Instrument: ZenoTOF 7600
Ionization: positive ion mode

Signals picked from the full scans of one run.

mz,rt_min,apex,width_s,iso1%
1662.649,4.71,5.5e2,7,-
1539.997,4.71,4.5e2,4,-
932.246,4.71,4.1e2,6,-
1017.274,4.72,7.0e2,3,-
1884.243,4.72,3.0e2,7,-
1016.336,4.72,2.9e2,5,208
1524.301,4.73,2.5e2,5,-
1269.666,4.73,2.3e2,3,-
801.406,4.74,5.0e2,2,-
1066.992,4.74,2.8e2,2,-
1146.682,4.74,2.7e2,5,-
1066.829,4.74,2.5e2,2,-
801.156,4.74,4.5e2,4,71
1710.446,4.74,3.2e2,2,-
667.177,4.74,2.5e2,2,-
1524.099,4.75,3.2e2,2,-
1658.542,4.75,2.0e2,2,-
1667.418,4.75,1.9e2,8,-
505.102,4.75,1.7e2,2,-
1512.887,4.76,3.5e2,8,-
876.175,4.76,2.7e2,2,95
897.059,4.76,2.8e2,4,-
1496.380,4.76,2.4e2,5,-
1270.164,4.76,2.1e2,4,-
1710.668,4.76,1.9e2,11,-
896.884,4.77,3.2e2,2,-
1685.874,4.77,3.0e2,9,-
1692.103,4.77,2.4e2,8,-
1662.426,4.77,2.2e2,10,-
795.374,4.78,5.5e2,3,99
1506.689,4.78,5.4e2,3,-
718.572,4.78,4.8e2,3,-
805.385,4.78,2.8e2,4,128
794.422,4.78,2.2e2,3,-
1371.266,4.78,5.0e2,6,-
805.554,4.78,4.0e2,4,89
1680.765,4.78,2.4e2,8,184
1005.062,4.78,2.4e2,2,-
710.994,4.78,1.7e2,2,-
1385.454,4.78,1.7e2,4,-
